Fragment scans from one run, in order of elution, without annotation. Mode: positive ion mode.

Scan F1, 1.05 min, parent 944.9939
strong (>30%): 132.959 263.002 281.827 306.857 307.261 319.159 442.998 655.997 657.046 773.566 816.719 944.999
medium (5-30%): 392.720 464.826 621.078 722.995 723.215 830.897 835.488 840.517

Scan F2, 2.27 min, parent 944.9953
strong (>30%): 134.975 306.261 346.016 495.047 575.973 586.887 640.771 642.518 647.850 652.087 666.964 672.870 689.817 761.944 798.725 927.536 945.003
medium (5-30%): 476.995 559.029 648.620 693.890 793.884

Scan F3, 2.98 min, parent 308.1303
strong (>30%): 182.037 210.071 238.068
medium (5-30%): 146.980 149.080 154.985 156.019 163.089 165.096 168.053 183.040 186.082 192.080 195.042 208.067 210.035 211.038 234.023 238.110 239.071 239.228 282.065

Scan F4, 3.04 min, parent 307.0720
strong (>30%): 182.037 210.034 210.071 238.068 282.060
medium (5-30%): 95.025 123.046 124.054 145.037 154.040 194.037 222.035 228.040 236.050 254.069
weak (<5%): 80.008 92.998 97.955 123.895 178.050 206.013 228.121

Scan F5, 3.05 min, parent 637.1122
strong (>30%): 301.060 323.040
medium (5-30%): 115.869 142.920 152.078 156.989 261.759 279.103 296.929 303.065 324.053 325.035 359.170 359.211 360.007 361.226 375.057 510.101 544.780 574.952 581.233 617.121

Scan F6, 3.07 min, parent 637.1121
strong (>30%): 301.060 323.042
medium (5-30%): 51.904 112.128 155.984 280.074 291.097 302.065 303.059 323.210 324.049 325.041 341.044 359.035 371.053 372.060 374.068 413.918 467.947 518.980 545.231 601.278

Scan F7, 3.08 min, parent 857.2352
strong (>30%): 301.058
medium (5-30%): 96.885 192.050 300.744 300.851 302.066 302.096 317.039 323.042 446.881 450.929 537.893 542.139 577.066 580.921 636.095 651.646 688.069 691.061 717.032 771.301 797.383

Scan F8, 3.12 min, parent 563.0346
strong (>30%): 292.999
medium (5-30%): 294.002 294.996 311.011
weak (<5%): 108.012 128.839 151.009 155.986 184.083 197.770 241.989 273.019 293.153 295.106 297.053 300.031 311.987 326.975 344.990 362.999 364.997 521.973

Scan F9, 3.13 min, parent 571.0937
strong (>30%): 301.060
medium (5-30%): 155.991 156.989 226.003 241.942 271.024 293.002 293.034 294.009 298.198 299.143 301.095 302.060 303.994 305.132 309.974 311.006 327.114 344.981 346.001 364.996 387.016

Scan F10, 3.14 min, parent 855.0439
strong (>30%): 292.998 314.983 315.986
medium (5-30%): 145.175 271.017 294.003 294.997 298.971 309.974 312.957 316.979 327.100 580.495 580.993 585.013 597.001 606.991 618.989 619.989 637.008 638.021 638.991

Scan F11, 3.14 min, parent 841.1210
strong (>30%): 292.999 294.997 301.058
medium (5-30%): 137.141 294.001 295.994 296.998 302.058 311.009 312.023 314.983 578.996 597.009 598.045
weak (<5%): 150.852 234.794 314.020 336.030 504.017 598.010 654.918 763.849

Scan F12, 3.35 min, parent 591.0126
strong (>30%): 306.989
medium (5-30%): 307.992 308.986
weak (<5%): 155.987 213.922 285.008 309.987 324.997 326.996

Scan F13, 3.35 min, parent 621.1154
strong (>30%): 337.092
medium (5-30%): 338.097 339.101
weak (<5%): 163.928 221.036 226.952 265.092 279.177 288.143 289.363 306.987 322.960 332.182 336.212 339.190 339.241 358.974 374.945 376.984 393.970 455.967 599.052

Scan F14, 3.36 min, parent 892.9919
strong (>30%): 306.987 308.986 328.971 330.966 624.987 626.989 646.968
medium (5-30%): 285.001 289.015 307.993 329.974 465.941 477.942 606.980 612.980 625.997 627.990 628.969 630.958 634.984 648.969 650.963

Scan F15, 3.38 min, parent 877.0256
strong (>30%): 306.988 307.992 308.985
medium (5-30%): 162.024 257.230 294.734 309.987 325.997 326.994 328.981 535.950 591.022 593.073 637.018 648.962 687.017 688.930
weak (<5%): 164.840 285.998 594.003 637.966 644.985

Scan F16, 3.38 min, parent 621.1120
strong (>30%): 337.094
medium (5-30%): 306.984 337.154 338.093 339.100 377.000
weak (<5%): 124.083 183.183 208.943 251.204 256.937 287.000 322.125 328.965 336.989 351.123 384.120 421.989 428.981 475.980 480.031 540.010

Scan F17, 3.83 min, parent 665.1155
strong (>30%): 311.067 355.035
medium (5-30%): 81.980 84.006 84.104 113.025 156.052 165.040 167.020 177.080 192.011 312.069 314.062 335.047 338.985 354.147 355.229 356.039 385.044 605.267 646.252 663.133

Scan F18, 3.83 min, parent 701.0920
strong (>30%): 333.050 355.033
medium (5-30%): 334.052 356.038 357.032
weak (<5%): 91.054 280.261 282.104 292.132 335.045 343.174 355.292 373.039 385.042 385.126 386.035 387.040 396.064 489.260 644.238 656.394 660.106

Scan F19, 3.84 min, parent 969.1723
strong (>30%): 333.050 355.035 659.093 660.097
medium (5-30%): 234.172 307.240 311.063 313.076 314.080 331.070 351.059 356.041 385.052 396.064 494.083 513.068 564.995 577.099 661.099 681.071 687.084 699.016

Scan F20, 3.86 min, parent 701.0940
strong (>30%): 333.050 355.034
medium (5-30%): 334.053 356.038 357.037
weak (<5%): 46.935 194.113 254.096 255.105 311.061 316.201 318.702 335.046 358.035 373.046 385.035 385.142 386.052 425.001 664.097 681.074 681.183

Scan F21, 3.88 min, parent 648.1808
strong (>30%): 333.049 335.045 337.093
medium (5-30%): 89.020 102.039 107.932 124.050 133.054 189.061 192.124 221.122 224.139 244.118 334.053 336.143 339.101 379.223 406.895 438.254 484.134 504.942 523.041

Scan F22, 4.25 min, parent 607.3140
strong (>30%): 233.115 278.175 279.179
medium (5-30%): 133.010 133.053 134.970 155.060 190.090 195.056 203.087 205.075 206.084 218.120 220.097 234.116 251.100 280.181 297.077 324.062 348.936 388.880 506.237

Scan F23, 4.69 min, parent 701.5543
strong (>30%): 184.050
medium (5-30%): 84.042 95.050 124.969 160.996 185.047 185.145 264.245 264.280 278.085 385.130 399.299 420.227 455.050 462.835 475.976 481.120 488.056 491.285 493.880 620.053 647.031

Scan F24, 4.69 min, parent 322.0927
strong (>30%): 322.093
medium (5-30%): 64.890 82.901 97.028 122.025 142.018 150.984 166.009 184.885 190.109 227.134 228.046 233.033 238.098 279.127 320.304

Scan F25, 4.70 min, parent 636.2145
strong (>30%): 322.091
medium (5-30%): 155.044 198.030 207.085 228.040 241.093 244.911 249.154 256.860 263.127 267.093 275.152 296.984 313.041 323.095 337.093 359.004 401.184 435.839 444.980 489.903 512.884

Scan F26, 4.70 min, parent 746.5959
strong (>30%): 184.050
medium (5-30%): 83.046 129.067 155.062 157.997 173.118 177.086 183.121 233.012 233.130 242.137 243.113 287.931 356.219 370.206 373.104 386.051 420.223 468.304 576.870 666.876 746.607

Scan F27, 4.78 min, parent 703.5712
strong (>30%): 184.050
medium (5-30%): 86.060 96.040 108.138 135.086 210.085 229.101 233.145 240.087 264.249 286.845 327.121 364.247 365.193 376.880 386.990 426.317 429.236 482.726 485.907 493.067 520.792

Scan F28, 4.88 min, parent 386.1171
strong (>30%): 215.071 229.090 231.105 386.117
medium (5-30%): 106.029 108.012 126.033 127.004 147.067 153.097 155.981 159.189 162.076 173.037 187.054 202.078 214.066 230.094 232.106 304.944 306.108 320.140

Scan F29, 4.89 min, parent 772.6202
strong (>30%): 184.049
medium (5-30%): 85.864 102.017 124.966 138.896 150.979 152.081 183.932 184.969 186.057 229.047 299.239 371.228 399.195 447.251 579.145 600.011 658.020 671.067 678.979 731.498 772.615

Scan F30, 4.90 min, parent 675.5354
strong (>30%): 184.050
medium (5-30%): 98.948 117.066 130.979 134.975 187.119 203.081 260.063 276.155 311.246 327.988 337.083 408.126 458.036 469.720 474.480 538.230 546.113 550.992 613.107 638.016 661.338

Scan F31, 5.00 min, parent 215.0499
strong (>30%): 184.090 185.090 212.086 213.087
medium (5-30%): 47.021 84.957 85.960 97.953 112.946 116.158 118.993 122.954 123.051 137.934 150.043 175.086 181.050 199.058 200.047 200.095 204.043 213.133

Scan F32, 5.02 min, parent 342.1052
strong (>30%): 268.081 269.083 314.073 328.088 342.104
medium (5-30%): 158.077 240.072 258.058 270.079 276.076 277.077 286.095 294.089 295.089 305.067 305.132 316.067 319.083 329.088 333.099 334.083 335.086

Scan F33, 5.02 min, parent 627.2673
strong (>30%): 268.081 269.083 314.125 336.107
medium (5-30%): 127.105 138.032 149.009 151.889 175.180 224.192 267.889 268.993 270.097 286.092 307.306 313.113 337.106 338.112 342.121 349.095 406.886 467.190

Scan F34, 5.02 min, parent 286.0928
strong (>30%): 184.089 212.087 268.082
medium (5-30%): 156.056 185.091 213.090 269.087 286.092
weak (<5%): 48.030 140.112 141.041 141.935 162.135 167.050 168.083 169.059 170.084 180.895 186.101 196.091 258.057 267.997

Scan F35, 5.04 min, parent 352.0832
strong (>30%): 268.082 269.086
medium (5-30%): 184.047 184.091 213.093 240.082 244.046 245.110 258.061 276.065 278.055 286.132 287.064 294.086 310.083 314.068 316.068 316.328 334.083 335.093 336.109 342.099

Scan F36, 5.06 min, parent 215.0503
strong (>30%): 82.941 91.015 96.133 97.959 102.982 123.053 160.086 165.116 184.089 185.092 187.083 188.105 201.013 212.084 213.093

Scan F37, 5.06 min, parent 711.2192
strong (>30%): 416.091
medium (5-30%): 95.004 193.029 228.121 233.006 334.905 336.103 337.099 338.111 349.047 378.074 398.084 398.148 399.089 408.902 415.691 417.097 439.099 467.117 557.897 622.039 711.219

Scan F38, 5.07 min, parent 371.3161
strong (>30%): 268.080 268.244
medium (5-30%): 85.067 104.007 121.072 123.084 129.061 133.085 135.084 155.957 158.979 160.058 169.035 185.984 211.052 211.202 213.093 215.164 268.958 269.086 269.251 315.053

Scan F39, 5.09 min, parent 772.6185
strong (>30%): 184.051
medium (5-30%): 109.068 122.912 129.040 185.054 200.129 219.028 336.111 396.951 403.050 407.917 416.867 465.808 468.997 482.805 494.932 551.011 562.215 596.894 632.570 649.982 713.629

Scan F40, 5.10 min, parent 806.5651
strong (>30%): 184.051
medium (5-30%): 80.102 124.969 134.973 164.894 165.063 198.840 213.142 218.055 318.130 336.112 337.256 511.826 511.979 518.835 524.756 555.917 625.942 667.467 681.297 748.510 806.570

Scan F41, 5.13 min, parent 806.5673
strong (>30%): 184.050
medium (5-30%): 56.986 80.907 132.952 133.985 173.071 177.139 185.055 186.098 225.107 228.121 312.008 372.179 390.226 401.009 540.344 558.028 611.283 633.160 637.253 798.422 806.573

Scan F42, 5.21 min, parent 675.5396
strong (>30%): 184.051
medium (5-30%): 97.065 104.076 124.997 147.093 164.909 176.045 185.050 210.059 254.968 274.776 283.133 306.933 312.950 313.242 336.116 360.807 391.283 464.020 469.061 502.550 525.098

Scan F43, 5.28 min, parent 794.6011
strong (>30%): 184.050
medium (5-30%): 108.053 132.959 146.953 146.985 167.154 168.008 186.052 194.985 203.983 230.150 265.234 273.144 273.243 333.063 339.296 359.871 469.751 558.310 605.545 623.513 733.511

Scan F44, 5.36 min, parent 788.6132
strong (>30%): 184.050 605.548
medium (5-30%): 117.060 134.972 161.107 185.057 205.078 233.156 242.830 299.346 327.258 410.914 422.267 485.127 528.958 559.160 602.521 603.520 606.541 731.487 739.001 788.620

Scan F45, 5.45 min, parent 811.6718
strong (>30%): 184.050
medium (5-30%): 104.072 118.052 124.969 127.132 185.053 187.057 191.009 207.973 214.136 292.095 337.405 338.271 361.245 396.214 481.753 514.438 530.281 627.538 807.557 808.446 808.568

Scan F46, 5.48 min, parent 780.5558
strong (>30%): 184.051
medium (5-30%): 123.053 125.864 146.955 152.117 175.123 187.116 282.168 284.986 314.076 337.088 337.281 338.937 468.907 498.276 592.579 717.288 721.110 721.470 722.486 725.547 780.550

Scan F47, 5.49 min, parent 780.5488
strong (>30%): 184.050
medium (5-30%): 65.054 100.029 122.963 125.973 136.969 172.094 184.085 238.847 392.279 555.364 576.500 577.531 648.017 671.175 697.535 720.462 722.556 723.531 725.548 726.560 778.422

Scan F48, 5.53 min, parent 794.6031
strong (>30%): 184.050
medium (5-30%): 86.056 125.073 155.094 185.051 245.166 256.020 264.248 352.297 366.140 380.354 520.509 544.307 605.547 606.559 607.548 666.625 691.071 723.889 735.513 735.633 794.597

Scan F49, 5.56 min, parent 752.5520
strong (>30%): 184.051
medium (5-30%): 86.056 97.026 107.049 120.048 129.029 146.954 203.161 221.223 267.193 299.184 310.745 314.270 335.233 339.325 342.292 389.277 391.260 577.520 613.565 615.576 682.049

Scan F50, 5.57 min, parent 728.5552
strong (>30%): 184.050
medium (5-30%): 112.059 124.970 126.154 136.049 163.117 185.051 265.244 337.093 337.262 339.236 339.279 357.856 390.272 465.040 542.471 543.484 665.465 666.481 667.469 685.563 725.565

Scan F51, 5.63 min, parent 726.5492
strong (>30%): 184.050 337.258 339.274 666.488 667.475
medium (5-30%): 79.013 104.077 105.079 142.148 363.277 389.959 391.932 480.684 540.471 542.483 543.491 558.197 588.523 599.237 664.461 664.500 723.534

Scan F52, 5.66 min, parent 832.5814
strong (>30%): 184.051
medium (5-30%): 98.957 164.971 190.002 207.970 241.139 271.186 292.088 434.893 486.709 560.506 574.514 575.489 588.844 647.479 647.739 667.421 723.525 747.516 774.570 791.506 830.560

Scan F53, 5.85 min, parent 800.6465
strong (>30%): 184.051
medium (5-30%): 124.088 136.061 183.827 183.910 185.051 204.057 204.091 370.914 385.280 576.970 605.546 706.034 730.246 758.480 773.511 794.584 796.616 797.614 798.538 798.631 800.638

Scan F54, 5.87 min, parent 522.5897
strong (>30%): 522.587
medium (5-30%): 184.046 186.959 195.087 211.072 261.871 264.248 268.143 281.147 282.261 296.919 297.169 311.113 323.142 329.217 337.190 341.287 357.022 385.282 397.252 474.701 484.011

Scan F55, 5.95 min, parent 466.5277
strong (>30%): 466.524
medium (5-30%): 170.024 181.058 184.048 214.232 220.936 242.174 242.268 256.103 262.038 276.192 292.850 317.028 320.172 334.905 428.302 437.201 440.270 448.938
weak (<5%): 343.181 355.083 461.207

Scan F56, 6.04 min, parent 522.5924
strong (>30%): 522.592
medium (5-30%): 96.051 112.963 125.062 133.060 134.973 168.006 171.115 184.049 185.050 203.853 211.948 212.916 269.124 270.302 277.075 293.970 337.113 348.977 368.182 471.221 519.455

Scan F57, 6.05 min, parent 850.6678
strong (>30%): 184.051
medium (5-30%): 69.957 74.963 86.059 121.999 124.972 138.021 139.093 185.055 264.254 266.242 520.126 575.502 725.571 731.504 761.467 791.578 794.604 808.008 829.031 848.665 850.668

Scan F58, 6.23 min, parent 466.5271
strong (>30%): 466.527
medium (5-30%): 85.066 159.059 214.235 284.239 413.130
weak (<5%): 145.070 161.036 171.089 205.127 242.233 242.260 243.267 255.044 288.160 292.350 295.308 321.144 366.129 376.267 405.360 444.523

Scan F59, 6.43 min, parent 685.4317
strong (>30%): 184.049 685.433
medium (5-30%): 86.062 118.052 124.966 152.081 171.026 180.932 241.095 262.080 306.272 315.275 353.204 356.748 676.955
weak (<5%): 136.051 337.168 382.333 454.045 479.312 496.240 609.445

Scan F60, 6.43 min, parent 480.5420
strong (>30%): 225.025 480.541
medium (5-30%): 85.063 105.005 133.057 148.059 177.093 188.965 208.994 219.087 223.041 226.027 226.051 226.999 254.264 283.013 284.292 284.993 299.045 336.114 341.023 356.066

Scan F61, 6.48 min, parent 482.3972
strong (>30%): 480.542
medium (5-30%): 89.020 102.059 149.016 151.065 162.032 228.209 228.253 242.261 246.072 248.781 257.255 268.277 270.299 271.313 299.040 301.039 305.336 318.942 328.327 455.737 462.685

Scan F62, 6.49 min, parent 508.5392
strong (>30%): 508.539
medium (5-30%): 54.051 88.040 98.945 133.074 184.053 205.084 214.057 256.058 256.243 256.281 284.279 329.131 340.344 343.973 404.835 439.273 460.302 492.003 505.969 506.197 506.562

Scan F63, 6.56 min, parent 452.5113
strong (>30%): 452.512
medium (5-30%): 95.052 99.023 117.036 135.086 189.972 214.229 219.178 230.759 233.063 241.179 294.816 311.183 352.349 354.191 355.716 358.304 380.342 388.876 402.997 436.482 449.220

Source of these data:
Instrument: maXis
Preparation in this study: Sputum thawed, extracted with ethyl acetate/methanol or ethanol, diluted in methanol with ampicillin standard; UPLC Kinetex C18 column, 0.1% formic acid water/acetonitrile gradient, Bruker maXis impact qTOF.
Sample: method: C18 reversed-phase, positive ESI, maXis qTOF; run type: pooled QC
Data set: Cross Sectional CF Sputum Samples
MassIVE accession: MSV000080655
